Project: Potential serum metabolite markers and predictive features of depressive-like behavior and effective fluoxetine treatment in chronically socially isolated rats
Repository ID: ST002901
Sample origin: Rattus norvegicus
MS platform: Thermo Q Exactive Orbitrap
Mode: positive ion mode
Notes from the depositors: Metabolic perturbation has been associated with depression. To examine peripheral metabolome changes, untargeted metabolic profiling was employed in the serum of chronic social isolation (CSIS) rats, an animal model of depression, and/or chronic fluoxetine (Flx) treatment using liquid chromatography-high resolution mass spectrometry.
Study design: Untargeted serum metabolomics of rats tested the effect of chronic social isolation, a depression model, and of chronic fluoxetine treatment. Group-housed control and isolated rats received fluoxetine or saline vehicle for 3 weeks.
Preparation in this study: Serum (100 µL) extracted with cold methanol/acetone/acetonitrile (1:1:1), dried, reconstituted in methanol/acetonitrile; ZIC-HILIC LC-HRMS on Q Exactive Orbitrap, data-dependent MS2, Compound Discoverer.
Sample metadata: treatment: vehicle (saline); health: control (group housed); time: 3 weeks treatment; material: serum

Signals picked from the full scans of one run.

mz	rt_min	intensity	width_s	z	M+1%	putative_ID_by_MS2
294.1539	6.14	3.0e7	16	1	13
83.0602	6.20	1.0e8	33	-	-
344.2784	6.20	3.4e6	13	1	21
144.9819	6.20	2.1e6	56	-	-
252.0779	6.25	3.2e7	17	1	14	C13H15ClNO2+
100.0755	6.25	3.7e6	33	-	-
95.0602	6.25	2.9e6	77	-	-	C5H7N2+
221.0359	6.25	2.1e6	17	1	13	C12H10ClO2+
83.0602	6.42	1.1e8	17	-	-
254.0935	6.48	3.3e7	23	-	-	C13H17ClNO2+
256.0905	6.48	1.0e7	23	1	13
209.0724	6.48	5.0e6	17	1	13
226.0988	6.48	3.8e6	17	1	15
238.0625	6.53	1.1e7	16	1	14	C12H13ClNO2+
193.0412	6.53	3.1e6	16	1	11	C11H10ClO+
104.1068	6.53	1.8e6	26	1	7
83.0603	6.58	1.3e8	13	-	-
166.0721	6.64	1.1e7	13	1	6
205.0411	6.64	1.0e7	19	1	12	C12H10ClO+
138.9943	6.64	2.7e6	19	1	7
163.0306	6.64	2.2e6	19	1	12	C10H8Cl+
141.0696	6.64	2.0e6	19	1	14	C11H9+
240.0781	6.69	2.2e8	23	1	13
195.0568	6.69	1.8e7	26	1	11	C11H12ClO+
177.0462	6.69	1.2e7	19	1	12
223.0516	6.69	6.3e6	19	1	12
300.2888	6.69	5.5e6	10	1	19
151.0306	6.69	5.0e6	23	1	11	C9H8Cl+
166.0415	6.69	4.6e6	26	1	9	C9H9ClN+
125.0150	6.69	4.4e6	26	1	8	C7H6Cl+
222.0675	6.69	3.8e6	20	1	11	C12H13ClNO+
142.0775	6.69	3.3e6	19	1	10
282.2782	6.69	2.7e6	10	-	-
115.0541	6.69	2.1e6	26	1	9
236.0832	6.69	1.7e6	23	1	17	C13H15ClNO+
463.1650	6.69	1.7e6	13	1	21
156.1380	6.75	1.1e7	10	1	9
74.0599	6.75	3.4e6	23	1	4
84.0635	6.86	8.3e6	26	1	2
144.9819	6.86	1.8e6	33	-	-
752.5566	6.91	2.2e6	13	1	47
280.1382	6.97	6.9e6	17	1	12	C11H22NO7+
260.1848	6.97	2.8e6	13	-	-
533.3242	6.97	2.1e6	13	1	31
768.5516	6.97	2.0e6	13	1	46
627.5331	6.97	1.7e6	17	1	43
60.0446	7.02	2.2e6	86	1	3
83.0602	7.08	1.7e8	53	1	0
242.0934	7.08	7.2e6	13	1	14	C12H17ClNO2+
279.1697	7.19	2.7e6	13	1	16
246.1696	7.24	4.4e7	13	1	13
142.1225	7.24	1.2e7	10	1	8	C8H16NO+
100.0755	7.24	5.1e6	33	-	-
267.1156	7.24	3.1e6	13	1	16
116.1069	7.30	2.3e7	13	1	7	C6H14NO+
312.1104	7.30	2.8e6	16	1	13	C11H22NO7S+
245.1855	7.35	4.0e6	13	1	12	C12H25N2O3+
232.1540	7.52	1.3e8	13	1	12	C11H22NO4+
84.0636	7.52	8.2e6	33	-	-
100.0755	7.52	6.2e6	16	1	6
414.9778	7.52	1.7e6	16	1	17
173.0919	7.57	4.3e6	23	1	7
132.1017	7.57	3.7e6	29	-	-
258.1080	7.63	1.7e6	13	-	-
269.0949	7.68	3.3e6	10	-	-	C12H17N2O3S+
86.0962	7.68	2.3e6	16	-	-	C5H12N+
202.1071	7.74	4.4e6	13	1	9	C9H16NO4+
100.0755	7.79	5.6e6	33	-	-
464.3127	7.84	6.2e6	10	1	25
226.0817	7.84	5.1e6	10	1	9	C9H12N3O4+
112.0504	7.84	2.7e6	10	-	-
231.1699	7.84	2.5e6	13	1	12
160.1329	7.90	5.3e6	17	-	-	C8H18NO2+
218.1384	7.96	2.0e8	13	1	11
502.2917	7.96	1.2e7	13	1	27
186.0580	7.96	4.6e6	13	1	8	C8H12NO2S+
343.2945	7.96	2.9e6	10	1	20	Lauramidopropyl betaine, C19H38N2O3 [M+H]+
60.0446	7.96	1.9e6	13	-	-
526.2915	7.96	1.7e6	13	1	34	LPE 22:6, C27H44NO7P [M+H]+
83.0602	8.01	1.7e8	50	1	5
482.3234	8.01	3.9e7	13	1	25
480.3080	8.01	1.1e7	13	1	25
229.1541	8.01	3.4e6	13	-	-
161.1363	8.01	1.8e6	13	-	-
454.2922	8.07	3.5e7	13	1	22	LPE 16:0, C21H44NO7P [M+H]+
478.2922	8.07	1.9e7	10	1	25
207.1125	8.07	1.4e7	13	-	-	C11H15N2O2+
601.3337	8.07	2.0e6	13	1	33
468.3076	8.07	1.9e6	10	1	28	LPE 17:0, C22H46NO7P [M+H]+
338.0862	8.07	1.8e6	13	-	-
583.3231	8.07	1.7e6	13	1	32
173.1283	8.12	5.1e7	13	-	-	C8H17N2O2+
167.0926	8.12	1.1e7	10	-	-	C7H11N4O+
72.0808	8.12	6.4e6	10	-	-
830.5684	8.18	2.0e7	10	1	53
810.6002	8.23	1.1e8	10	1	48	C46H85NO8P+
808.5835	8.23	4.0e7	10	1	46
806.5683	8.23	3.2e7	10	1	49	PC 38:6, C46H80NO8P [M+H]+
834.5988	8.23	1.5e7	14	1	51	C48H85NO8P+
836.6134	8.23	1.1e7	14	1	45
824.6139	8.23	1.8e6	10	1	50
782.5688	8.29	1.3e8	14	1	50
796.5834	8.29	7.5e6	10	1	51	C45H83NO8P+
826.5928	8.29	4.0e6	10	1	51
794.6036	8.29	3.4e6	14	1	49
780.5525	8.29	3.0e6	14	1	47
786.5995	8.35	9.3e7	10	1	48	PC 36:2, C44H84NO8P [M+H]+
756.5524	8.35	5.0e6	10	1	49
798.5621	8.35	4.4e6	24	1	42
768.5882	8.35	2.5e6	10	1	51
800.6136	8.35	1.7e6	10	1	45
758.5686	8.41	2.0e8	13	1	47	PC 34:2, C42H80NO8P [M+H]+
76.0756	8.41	2.0e7	13	1	3
732.5522	8.41	8.8e6	10	1	40
151.1438	8.41	8.6e6	13	-	-	C6H19N2O2+
744.5524	8.41	6.6e6	13	1	43
772.5833	8.41	6.1e6	10	1	50	C43H82NO8P [M+H]+
746.5666	8.41	3.9e6	10	1	45
730.5364	8.41	3.4e6	10	1	36
207.1124	8.41	2.0e6	13	-	-
104.1068	8.46	5.5e8	13	1	0
166.0860	8.46	2.8e8	10	1	0	Phenylalanine, C9H11NO2 [M+H]+
120.0806	8.46	2.5e8	10	1	9	C8H10N+
176.1131	8.46	4.5e7	10	-	-
105.1101	8.46	3.1e7	13	1	2
734.5674	8.46	1.6e7	13	1	41
802.5933	8.46	3.3e6	13	1	42
175.1097	8.46	3.1e6	10	-	-
746.6036	8.46	2.5e6	10	1	54
149.0594	8.46	2.4e6	10	-	-
720.5513	8.46	1.8e6	13	1	69
774.5622	8.52	7.1e6	13	1	49
104.1106	8.52	3.1e6	10	-	-
104.1024	8.52	2.7e6	13	-	-
86.0957	8.52	2.0e6	13	-	-	C5H12N+
720.5876	8.52	1.8e6	13	1	45
204.1227	8.57	3.4e8	13	1	10	Acetylcarnitine, C9H17NO4 [M+H]+
830.5512	8.57	2.0e6	16	1	44
85.0283	8.57	1.7e6	10	-	-
132.1016	8.62	1.2e9	10	1	7	C6H14NO2+
139.1187	8.62	7.8e7	10	1	0
209.0915	8.62	1.5e7	13	-	-	Kynurenine, C10H12N2O3 [M+H]+
87.0996	8.62	1.0e7	13	-	-
92.1100	8.62	9.8e6	10	-	-
81.0446	8.62	5.6e6	26	-	-
138.1154	8.62	3.2e6	10	-	-
114.0660	8.68	4.0e8	13	1	5	C4H8N3O+
112.0504	8.73	3.1e8	10	1	4
228.0973	8.73	6.8e7	10	1	9	Deoxycytidine, C9H13N3O4 [M+H]+
341.1559	8.73	6.5e7	10	-	-
86.0962	8.73	5.7e7	20	-	-	C5H12N+
81.0446	8.73	7.8e6	69	-	-	C4H5N2+
238.0987	8.73	6.7e6	56	1	14	Ketamine, C13H16ClNO [M+H]+
100.0755	8.73	3.6e6	16	-	-
805.6194	8.73	2.4e6	10	-	-
809.6503	8.79	2.8e6	20	1	57
813.6815	8.84	3.1e7	13	1	52
146.1172	8.84	2.6e7	16	1	7	C7H16NO2+
811.6661	8.84	1.6e7	13	1	52
92.1100	8.84	1.1e7	13	-	-
785.6504	8.84	4.0e6	13	1	53
799.6662	8.84	2.7e6	13	1	54	C46H91N2O6P [M+H]+
148.0964	8.84	2.4e6	13	-	-
133.0986	8.84	2.3e6	10	-	-
69.0698	8.84	2.2e6	20	-	-
731.6038	8.90	4.6e6	10	1	44	C41H84N2O6P+
787.6660	8.90	3.0e6	16	1	46
729.5883	8.90	2.5e6	13	-	-
801.6809	8.90	2.1e6	20	1	52
61.0397	8.90	1.8e6	16	-	-
188.0703	8.95	4.1e8	10	1	12
205.0968	8.95	3.5e8	10	1	12
703.5735	8.95	9.0e7	13	1	42
146.0597	8.95	3.7e7	10	-	-	C9H8NO+
126.0660	8.95	3.2e7	13	-	-
118.0649	8.95	2.9e7	10	-	-	C8H8N+
144.0805	8.95	2.5e7	10	-	-	C10H10N+
258.1077	8.95	2.2e7	13	-	-
132.0805	8.95	1.4e7	10	-	-
701.5572	8.95	1.0e7	13	1	46	SM 34:2;O2, C39H77N2O6P [M+H]+
170.0597	8.95	9.2e6	10	-	-
100.0755	8.95	6.6e6	23	1	6
203.1386	8.95	2.9e6	10	-	-
123.0550	8.95	2.7e6	13	-	-
171.1124	9.01	1.2e7	10	-	-
95.0602	9.01	3.0e6	66	-	-	C5H7N2+
608.4635	9.01	2.5e6	10	-	-
240.0957	9.01	1.9e6	56	-	-
570.3542	9.06	2.1e7	13	1	32
568.3383	9.06	1.8e7	13	1	29	LPC 22:6, C30H50NO7P [M+H]+
184.0729	9.06	8.4e6	13	1	5	C5H15NO4P+
572.3701	9.06	6.7e6	13	1	30	C30H55NO7P+
550.3858	9.06	4.2e6	13	-	-
552.4017	9.06	2.8e6	13	-	-
524.3706	9.11	2.8e8	13	1	28	LPC 18:0, C26H54NO7P [M+H]+
544.3392	9.11	2.5e8	13	1	31	C28H51NO7P+
522.3551	9.11	9.4e7	13	1	30	LPC 18:1, C26H52NO7P [M+H]+
546.3541	9.11	1.7e7	13	1	30
548.3707	9.11	5.4e6	13	1	30
538.3857	9.11	5.4e6	13	1	27	LPC 19:0, C27H56NO7P [M+H]+
